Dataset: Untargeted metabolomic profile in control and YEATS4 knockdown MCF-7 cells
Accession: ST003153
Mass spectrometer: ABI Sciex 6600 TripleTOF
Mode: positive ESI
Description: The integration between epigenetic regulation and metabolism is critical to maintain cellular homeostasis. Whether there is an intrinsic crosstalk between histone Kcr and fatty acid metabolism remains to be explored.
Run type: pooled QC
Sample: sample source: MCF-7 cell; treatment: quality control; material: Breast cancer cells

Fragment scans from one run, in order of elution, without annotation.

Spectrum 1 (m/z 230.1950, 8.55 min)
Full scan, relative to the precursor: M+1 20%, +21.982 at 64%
mz <- c(55.0552, 58.0672, 70.0667, 72.0844, 73.0277, 82.0669, 84.0844, 98.0988, 100.0783, 124.0843, 142.0914, 144.1071, 172.1707)
intensity <- c(46, 91, 68, 46, 46, 114, 901, 143, 91, 46, 999, 91, 46)

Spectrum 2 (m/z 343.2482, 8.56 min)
mz <- c(57.8950, 58.0683, 60.0828, 70.0644, 84.0844, 98.0347, 100.0740, 116.0758, 123.0642, 126.0757, 128.0782, 129.1045, 130.0869, 138.0596, 154.0775, 155.1242, 156.0743, 164.9042, 169.1396, 172.9461, 197.1317, 201.1257, 214.9585, 215.1502, 240.2363, 242.1636, 266.0196, 343.2477)
intensity <- c(127, 316, 127, 190, 316, 127, 425, 63, 127, 63, 904, 63, 127, 127, 127, 127, 253, 63, 316, 127, 127, 127, 127, 316, 253, 127, 190, 999)

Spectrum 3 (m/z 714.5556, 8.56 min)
mz <- c(56.0503, 70.0667, 72.0820, 84.0457, 86.0963, 101.0733, 102.0576, 104.0550, 129.1029, 136.0819, 149.0789, 187.1526, 201.1317, 209.1018, 229.1258, 243.0873, 260.1137, 373.1971, 546.1243, 546.3279, 546.7386, 602.3693, 619.3471, 654.1832, 654.2839, 682.4144, 682.6605, 682.9138)
intensity <- c(107, 620, 999, 303, 575, 89, 425, 393, 332, 89, 269, 131, 263, 169, 164, 199, 584, 148, 177, 285, 130, 202, 115, 780, 192, 182, 216, 158)

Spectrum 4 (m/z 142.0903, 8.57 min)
mz <- c(40.0216, 40.9866, 42.9706, 44.0534, 45.0364, 45.9978, 47.0377, 48.0075, 49.9132, 51.0304, 53.0376, 54.0391, 55.0563, 56.9186, 69.0459, 75.0947, 88.9321, 90.9165, 93.1261, 93.9974, 95.0276, 96.0455, 96.9469, 97.0729, 102.8772, 103.0426, 104.0723, 107.0452)
intensity <- c(428, 999, 428, 500, 428, 428, 428, 428, 428, 428, 428, 428, 500, 428, 500, 500, 500, 428, 428, 428, 428, 500, 428, 500, 428, 428, 500, 500)

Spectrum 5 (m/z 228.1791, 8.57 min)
mz <- c(67.0588, 68.0545, 70.0668, 78.9874, 82.0441, 83.0630, 84.0471, 86.1003, 92.9173, 95.0646, 96.0716, 97.0660, 98.0432, 102.9356, 110.0762, 111.0131, 122.0778, 123.0612, 125.0695, 127.0355, 131.0473, 133.0271, 135.0822, 136.9244, 138.1044, 138.8916, 141.1049, 184.0816)
intensity <- c(200, 400, 999, 200, 200, 200, 200, 200, 200, 799, 200, 400, 200, 200, 200, 200, 200, 200, 200, 200, 200, 200, 200, 200, 599, 200, 200, 400)

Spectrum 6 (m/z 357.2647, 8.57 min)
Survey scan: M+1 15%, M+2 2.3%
mz <- c(58.0662, 60.0839, 70.0668, 72.0833, 84.0832, 101.1073, 124.0798, 127.1290, 128.0751, 129.1063, 142.0882, 152.0745, 168.0923, 169.1033, 170.0861, 173.1367, 179.1216, 207.1172, 224.1457, 225.1273, 226.1680, 229.1622, 242.1573, 258.1909, 270.1919, 298.1870, 357.2636)
intensity <- c(13, 10, 160, 153, 176, 24, 80, 7, 7, 18, 140, 48, 8, 7, 53, 16, 21, 19, 28, 12, 9, 182, 58, 7, 22, 27, 999)

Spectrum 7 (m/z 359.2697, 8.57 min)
mz <- c(70.0680, 72.0833, 84.0819, 85.0848, 86.0977, 124.0798, 129.1063, 142.0899, 143.0867, 144.0938, 152.0728, 153.0814, 179.1254, 184.0797, 185.0764, 197.1496, 207.1294, 225.1568, 229.1622, 230.1717, 231.1642, 240.9559, 242.1682, 244.0022, 244.1647, 270.1988, 357.2609, 359.2719)
intensity <- c(106, 133, 153, 53, 80, 53, 53, 133, 53, 53, 53, 53, 53, 350, 189, 53, 53, 53, 196, 106, 80, 53, 53, 53, 80, 53, 999, 612)

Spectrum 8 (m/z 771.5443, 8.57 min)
mz <- c(62.0774, 128.9753, 132.1064, 133.0644, 136.0837, 184.0797, 213.1637, 223.2839, 229.1260, 236.8743, 247.8900, 254.1019, 261.2054, 262.2285, 308.2051, 314.1624, 326.8576, 344.2069, 347.1805, 349.1682, 359.2746, 400.9393, 402.1756, 416.2591, 417.0451, 528.2399, 534.4598, 542.9995)
intensity <- c(999, 500, 500, 500, 500, 999, 500, 500, 999, 500, 500, 500, 500, 500, 500, 500, 500, 500, 500, 500, 500, 500, 500, 500, 500, 500, 500, 500)

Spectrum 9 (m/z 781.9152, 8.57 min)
mz <- c(70.0656, 72.0809, 84.0857, 86.1003, 120.0845, 149.0773, 212.1001, 214.1621, 217.0842, 222.7739, 225.1041, 227.1138, 237.1014, 260.1185, 281.1725, 285.0505, 294.3504, 300.1267, 315.1396, 319.0059, 326.1821, 729.6052, 759.4144, 763.9601, 771.3701, 771.8776, 780.1891, 781.9212)
intensity <- c(97, 97, 97, 97, 97, 97, 49, 97, 49, 49, 49, 49, 49, 97, 49, 49, 97, 49, 49, 49, 49, 97, 97, 97, 97, 97, 97, 999)

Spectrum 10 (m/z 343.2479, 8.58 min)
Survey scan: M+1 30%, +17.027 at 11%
mz <- c(57.0746, 58.0673, 60.0850, 70.0680, 84.0832, 97.0314, 100.0784, 128.0720, 129.1078, 137.0757, 138.0565, 154.0741, 155.0841, 156.0727, 159.0824, 163.0920, 167.0862, 169.1435, 172.9555, 187.1374, 215.1504, 230.1866, 240.2387, 257.2209, 266.0222, 284.1756, 319.9102, 343.2429)
intensity <- c(63, 247, 94, 157, 229, 63, 709, 579, 63, 31, 31, 31, 63, 157, 31, 31, 31, 63, 94, 63, 182, 63, 126, 63, 63, 63, 63, 999)

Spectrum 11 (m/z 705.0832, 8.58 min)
mz <- c(70.0668, 72.0833, 84.0819, 86.0964, 102.0592, 102.9000, 104.0537, 129.1047, 181.1077, 187.1489, 201.1379, 229.1218, 260.1095, 330.1741, 333.9746, 389.8676, 394.1973, 450.7331, 453.8145, 492.2992, 512.2100, 521.2828, 530.8239, 553.3444, 586.8870, 596.2115, 602.3630, 622.9520)
intensity <- c(999, 799, 400, 400, 400, 400, 799, 599, 400, 400, 400, 599, 599, 400, 400, 400, 400, 400, 400, 400, 400, 400, 400, 400, 400, 400, 400, 400)

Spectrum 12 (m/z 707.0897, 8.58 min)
mz <- c(70.0656, 84.0497, 102.0620, 104.0565, 175.0838, 182.9393, 185.9971, 190.9439, 191.8402, 225.0640, 236.7683, 237.7793, 244.1142, 250.0321, 256.1468, 260.1253, 278.2439, 280.1765, 288.6900, 289.1821, 296.2777, 299.2216, 508.9677, 560.9142, 590.2829, 594.1852, 597.2518, 606.8553)
intensity <- c(999, 666, 666, 999, 333, 333, 333, 333, 333, 333, 333, 333, 333, 333, 333, 333, 333, 333, 333, 333, 333, 333, 666, 666, 333, 333, 333, 333)

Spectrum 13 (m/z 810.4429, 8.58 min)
mz <- c(70.0668, 86.1003, 233.1471, 234.1030, 242.1091, 262.0783, 269.2340, 270.9848, 276.2502, 279.2152, 285.7842, 363.7209, 386.2188, 411.1310, 414.1743, 438.3152, 442.9142, 443.3136, 446.3666, 447.5254, 461.1036, 465.7506, 467.3018, 477.3687, 481.9302, 518.0759, 762.3800, 810.4520)
intensity <- c(999, 999, 500, 500, 500, 500, 500, 500, 500, 500, 500, 999, 999, 500, 500, 500, 500, 500, 500, 500, 500, 500, 500, 500, 500, 999, 999, 999)

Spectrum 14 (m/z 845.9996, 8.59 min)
mz <- c(70.0668, 86.0991, 119.9568, 131.0909, 136.0789, 147.1141, 151.1869, 245.0881, 260.1233, 315.8613, 317.9854, 353.7872, 354.8533, 382.1780, 392.1689, 394.2339, 428.4736, 458.4702, 474.8332, 552.5848, 572.1002, 601.2878, 611.9384, 631.3499, 678.7568, 679.0790, 803.1038, 809.8007)
intensity <- c(611, 611, 389, 389, 389, 389, 389, 389, 389, 389, 389, 389, 389, 389, 389, 389, 611, 389, 389, 389, 611, 389, 389, 389, 777, 611, 999, 611)

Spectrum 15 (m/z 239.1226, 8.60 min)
mz <- c(68.0894, 89.0621, 97.8611, 98.9806, 108.0685, 121.0800, 122.0888, 137.0446, 148.0907, 158.8344, 159.1587, 160.1549, 161.0775, 164.8865, 165.0941, 165.8515, 166.1050, 166.9048, 167.9431, 170.8551, 175.8770, 176.7877, 177.0719, 178.1001, 180.9793, 193.1214, 195.8122, 222.0719)
intensity <- c(200, 200, 200, 999, 200, 400, 400, 200, 200, 171, 171, 171, 171, 171, 200, 171, 400, 171, 171, 171, 171, 171, 200, 200, 171, 200, 200, 200)

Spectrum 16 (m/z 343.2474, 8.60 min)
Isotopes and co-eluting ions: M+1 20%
mz <- c(58.0684, 60.0818, 70.0657, 84.0845, 85.0538, 87.1022, 97.0301, 100.0785, 101.1145, 105.8780, 128.0737, 129.0808, 138.0632, 154.0167, 155.1192, 156.0676, 169.1345, 179.1274, 183.1182, 207.1215, 211.1047, 215.1465, 231.2414, 240.2411, 246.1761, 246.9110, 266.1737, 343.2458)
intensity <- c(215, 144, 455, 359, 72, 72, 72, 359, 72, 72, 359, 72, 72, 72, 72, 215, 144, 72, 72, 144, 72, 215, 72, 144, 72, 72, 144, 999)

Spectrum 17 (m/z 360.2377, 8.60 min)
mz <- c(58.0459, 70.0680, 72.0810, 75.0753, 100.0194, 101.0396, 119.1071, 119.8676, 127.0372, 129.1447, 131.8450, 137.9873, 143.0078, 148.8305, 149.0363, 156.0658, 159.9025, 161.8329, 163.0814, 173.1831, 186.0874, 190.8761, 191.8307, 202.2118, 255.9177, 272.1360, 343.2093, 356.8708)
intensity <- c(333, 333, 666, 333, 333, 333, 333, 333, 333, 333, 333, 333, 333, 333, 333, 333, 333, 333, 333, 333, 999, 333, 333, 333, 666, 999, 999, 666)

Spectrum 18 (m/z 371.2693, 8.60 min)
mz <- c(71.0692, 83.0516, 84.0819, 85.0849, 101.0636, 111.0472, 120.9687, 129.0601, 133.0532, 134.0276, 147.0681, 148.9608, 150.9071, 162.0565, 163.0312, 171.1179, 174.8980, 181.1003, 185.0345, 185.8325, 197.1754, 197.8766, 200.1467, 239.1554, 241.1612, 242.1290, 243.1711, 343.2171)
intensity <- c(127, 127, 191, 254, 366, 318, 127, 999, 64, 64, 64, 64, 64, 64, 64, 64, 127, 127, 64, 64, 64, 64, 64, 64, 64, 64, 191, 127)

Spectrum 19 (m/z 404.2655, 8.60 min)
mz <- c(72.0834, 112.0551, 129.1399, 130.0470, 133.1067, 146.9829, 156.1659, 163.1119, 165.8009, 167.0410, 169.1107, 187.1125, 190.1739, 201.0902, 206.0590, 224.2259, 255.0843, 257.9880, 258.1935, 259.1925, 274.8274, 275.1909, 281.0596, 282.9406, 316.1536, 333.1638, 371.2728, 387.2334)
intensity <- c(999, 799, 200, 200, 200, 200, 200, 200, 200, 200, 200, 400, 200, 200, 200, 200, 200, 200, 599, 400, 200, 200, 200, 200, 599, 400, 799, 599)

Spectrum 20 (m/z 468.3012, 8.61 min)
mz <- c(85.0214, 88.0728, 88.9852, 114.9145, 117.0972, 136.0674, 145.0672, 156.0694, 158.9159, 184.0722, 185.2295, 195.0166, 198.0546, 214.8765, 217.0927, 221.0448, 230.0632, 232.2062, 237.1969, 254.9249, 255.9739, 275.1723, 275.9935, 280.1627, 283.1652, 292.2087, 302.2318, 348.0796)
intensity <- c(146, 146, 146, 146, 146, 999, 146, 146, 146, 146, 146, 146, 146, 146, 146, 146, 146, 146, 146, 146, 146, 146, 146, 146, 146, 146, 146, 437)

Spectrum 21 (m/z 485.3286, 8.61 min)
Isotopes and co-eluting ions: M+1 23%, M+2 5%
mz <- c(70.0680, 72.0810, 84.0794, 122.0702, 124.0767, 129.1064, 130.0566, 142.0900, 147.1124, 152.0764, 154.0969, 168.0943, 187.1145, 224.1501, 280.1721, 284.1617, 299.2000, 339.2451, 346.0008, 357.2639, 386.2606, 408.2413, 409.2300, 426.2568, 440.3068, 468.2992, 483.8175, 485.3272)
intensity <- c(11, 11, 6, 8, 8, 6, 6, 14, 6, 14, 6, 6, 6, 6, 16, 6, 6, 39, 8, 37, 6, 6, 14, 26, 6, 14, 11, 999)

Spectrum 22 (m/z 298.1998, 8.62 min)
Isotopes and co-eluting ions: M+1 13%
mz <- c(133.0790, 136.0641, 136.9343, 148.0906, 161.0774, 165.0957, 166.1031, 176.0857, 178.1037, 193.1134, 194.1010, 195.1283, 239.1226)
intensity <- c(46, 58, 42, 37, 34, 100, 284, 37, 270, 927, 150, 95, 999)

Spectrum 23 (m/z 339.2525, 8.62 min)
mz <- c(46.0655, 70.0668, 84.0819, 86.1042, 142.0949, 145.9521, 150.1035, 152.0763, 154.0916, 154.9091, 155.0858, 156.0868, 158.0171, 161.0596, 166.1049, 178.1018, 182.0869, 184.0778, 193.1154, 194.0403, 218.9372, 219.0745, 239.1226, 256.9775, 260.8671, 274.3334, 280.1836, 336.6665)
intensity <- c(129, 170, 85, 85, 170, 44, 44, 85, 85, 44, 129, 44, 44, 44, 85, 85, 129, 999, 251, 85, 85, 85, 170, 85, 85, 85, 85, 85)

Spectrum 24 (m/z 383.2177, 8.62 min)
mz <- c(70.0644, 72.0845, 123.0596, 126.0254, 129.1174, 130.0053, 131.0859, 137.0576, 137.8584, 139.8573, 144.0685, 146.8448, 148.0804, 150.8310, 153.0240, 154.0951, 155.9200, 164.0483, 182.0944, 183.0895, 184.0759, 198.1256, 215.1545, 234.1439, 251.1645, 262.9071, 348.1763, 350.1169)
intensity <- c(761, 999, 500, 262, 262, 262, 262, 262, 262, 500, 262, 262, 262, 262, 500, 500, 262, 262, 500, 999, 500, 761, 500, 500, 500, 500, 500, 500)

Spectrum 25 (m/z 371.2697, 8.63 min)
mz <- c(45.0382, 55.0532, 57.0735, 58.0641, 59.0697, 70.0656, 71.0881, 73.0530, 83.0503, 84.0832, 85.0862, 86.0912, 101.0635, 111.0456, 112.0877, 129.0600, 136.0673, 139.0457, 141.0515, 162.0599, 173.8049, 181.1115, 209.0980, 216.8358, 219.0100, 242.1682, 243.1643, 371.2697)
intensity <- c(25, 38, 51, 51, 25, 63, 51, 25, 51, 160, 91, 38, 143, 230, 25, 287, 25, 38, 25, 38, 25, 25, 25, 25, 25, 63, 87, 999)

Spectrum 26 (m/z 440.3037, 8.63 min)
mz <- c(46.0397, 58.0673, 70.0691, 84.0793, 97.0785, 111.0486, 129.0775, 146.9879, 172.1211, 193.0900, 195.8160, 196.7710, 197.1378, 199.1140, 206.0628, 208.0609, 272.8898, 273.7542, 274.0705, 276.7409, 277.7916, 277.9533, 278.9805, 280.0754, 327.8722, 342.9956, 351.2433, 440.3036)
intensity <- c(71, 71, 71, 71, 71, 71, 71, 71, 71, 35, 35, 35, 35, 71, 71, 71, 35, 35, 35, 35, 35, 35, 35, 35, 71, 71, 71, 999)

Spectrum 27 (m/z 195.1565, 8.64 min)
mz <- c(43.0545, 45.0354, 49.0344, 54.9458, 55.0563, 58.0662, 65.9528, 66.0705, 69.0587, 70.0679, 70.8974, 74.8975, 76.0378, 78.9137, 80.0527, 83.0323, 103.0212, 118.9246, 119.0349, 125.8471, 126.0443, 131.1036, 132.0676, 136.9375, 138.0647, 139.1253, 140.0102, 141.0414)
intensity <- c(428, 999, 428, 428, 428, 428, 428, 428, 428, 500, 428, 428, 428, 428, 428, 428, 500, 500, 428, 428, 500, 428, 428, 999, 428, 428, 428, 428)

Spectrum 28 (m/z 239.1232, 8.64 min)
mz <- c(45.0316, 53.0017, 56.0514, 72.0845, 81.0504, 87.0431, 98.9805, 117.0028, 122.0871, 127.0498, 133.0806, 146.1083, 148.0325, 149.0705, 151.0952, 152.0745, 152.9267, 153.9032, 154.1299, 156.0657, 161.0791, 165.0614, 178.1074, 180.1784, 193.1173, 194.0970, 195.1302, 221.1700)
intensity <- c(200, 200, 400, 200, 200, 200, 999, 200, 400, 200, 200, 171, 200, 200, 171, 171, 171, 171, 171, 171, 200, 200, 400, 200, 999, 200, 400, 200)

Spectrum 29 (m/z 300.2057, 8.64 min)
mz <- c(45.0345, 46.0635, 57.0767, 69.0739, 70.0656, 71.0869, 85.0667, 86.0951, 89.0594, 95.0920, 97.0674, 108.9482, 123.1220, 127.9161, 129.1046, 133.0822, 134.9663, 136.0689, 136.9770, 141.0381, 147.0867, 152.1075, 166.1012, 167.1080, 193.1134, 194.1127, 195.1282, 241.1304)
intensity <- c(333, 333, 333, 666, 333, 666, 333, 333, 999, 333, 333, 333, 333, 333, 333, 333, 333, 333, 333, 333, 333, 333, 333, 333, 666, 666, 666, 999)

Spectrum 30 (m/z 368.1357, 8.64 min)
mz <- c(43.0167, 48.0708, 101.0663, 104.1053, 106.9231, 109.1390, 126.0711, 141.1717, 153.0031, 154.9441, 167.0789, 171.7930, 177.1633, 177.7924, 182.0849, 184.0835, 185.0840, 190.0962, 213.1062, 220.0073, 220.9527, 228.1718, 235.0737, 244.1668, 245.1780, 261.9895, 262.1215, 269.7739)
intensity <- c(500, 500, 500, 999, 500, 500, 500, 500, 500, 500, 500, 500, 500, 500, 500, 999, 999, 500, 500, 500, 500, 500, 500, 500, 500, 500, 500, 500)
